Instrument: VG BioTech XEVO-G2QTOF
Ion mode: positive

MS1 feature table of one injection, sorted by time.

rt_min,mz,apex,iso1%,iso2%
8.28,518.352,4.1e2,-,-
8.28,490.320,4.0e2,-,-
8.28,420.261,1.6e2,-,-
8.28,94.042,1.2e2,-,-
8.28,437.267,4.3e2,-,-
8.28,176.090,1.7e2,-,-
8.28,156.992,1.7e2,-,-
8.29,130.049,1.5e2,-,-
8.29,417.239,4.2e2,-,-
8.29,471.289,3.3e2,-,-
8.29,111.520,3.2e2,-,-
8.29,199.167,1.8e2,-,-
8.29,326.238,1.6e2,-,-
8.29,483.234,1.5e2,-,-
8.29,469.247,1.2e2,-,-
8.30,111.118,2.6e2,-,-
8.30,269.187,2.5e2,-,-
8.30,149.930,2.0e2,-,-
8.30,153.128,2.0e2,-,-
8.30,295.206,1.6e2,-,-
8.30,223.990,1.5e2,-,-
8.30,499.327,1.4e2,-,-
8.30,163.036,1.3e2,-,-
8.30,486.283,1.3e2,-,-
8.30,525.224,1.3e2,-,-
8.30,163.039,2.1e2,-,-
8.30,112.519,2.0e2,-,-
8.30,419.262,1.7e2,-,-
8.30,491.229,1.3e2,-,-
8.31,281.250,2.1e2,-,-
8.31,195.992,1.4e2,-,-
8.31,171.098,1.3e2,-,-
8.31,451.249,1.2e2,-,-
8.34,91.503,2.1e2,-,-
8.34,182.963,1.4e2,-,-
8.34,455.280,3.3e2,-,-
8.34,184.989,2.2e2,-,-
8.34,295.229,1.6e2,-,-
8.35,297.240,1.9e2,-,-
8.35,368.145,6.3e2,-,-
8.35,437.274,2.7e2,-,-
8.35,233.194,2.4e2,-,-
8.35,493.247,2.0e2,-,-
8.35,532.330,1.7e2,-,-
8.35,268.172,1.5e2,-,-
8.35,504.297,1.5e2,-,-
8.35,677.360,1.4e2,-,-
8.35,309.200,1.3e2,-,-
8.35,153.130,1.3e2,-,-
8.36,325.237,7.4e2,30,-
8.36,705.343,4.0e2,-,-
8.36,233.190,3.6e2,-,-
8.36,525.240,3.4e2,21,-
8.36,336.260,2.9e2,-,-
8.36,504.314,2.0e2,-,-
8.36,699.359,1.8e2,-,-
8.36,677.392,1.5e2,-,-
8.36,135.114,1.4e2,-,-
8.36,195.173,1.2e2,-,-
8.37,694.399,6.7e2,44,-
8.37,358.165,5.0e2,-,-
8.37,279.233,4.6e2,-,-
8.37,677.368,3.0e2,69,-
8.37,532.344,2.5e2,-,-
8.37,525.259,2.3e2,-,-
8.37,190.961,1.6e2,-,-
8.37,169.977,1.4e2,-,-
8.38,243.211,5.3e2,-,-
8.38,267.181,3.6e2,-,-
8.38,695.413,3.0e2,-,-
8.38,500.327,1.9e2,-,-
8.38,283.172,1.8e2,-,-
8.38,484.277,1.6e2,-,-
8.38,163.061,1.3e2,-,-
8.39,516.328,5.0e2,-,-
8.39,716.350,4.0e2,32,-
8.39,350.677,2.1e2,66,-
8.39,705.835,1.9e2,-,-
8.39,366.155,1.9e2,-,-
8.40,90.506,3.7e2,-,-
8.40,488.310,2.6e2,-,-
8.40,367.640,2.2e2,-,-
8.40,705.321,2.1e2,-,-
8.40,716.367,1.3e2,-,-
8.40,509.241,1.3e2,-,-
8.41,283.167,2.4e2,-,-
8.41,532.323,1.8e2,-,-
8.41,171.147,1.3e2,-,-
8.42,659.356,2.9e2,-,-
8.42,489.298,1.8e2,-,-
8.42,516.340,3.6e2,-,-
8.43,367.650,3.5e2,-,-
8.43,281.242,3.0e2,-,-
8.43,488.302,2.2e2,-,-
8.43,525.222,1.6e2,-,-
8.43,141.985,1.5e2,-,-
8.43,472.303,1.4e2,-,-
8.43,130.052,1.4e2,-,-
8.43,163.035,1.6e2,-,-
8.43,147.930,1.3e2,-,-
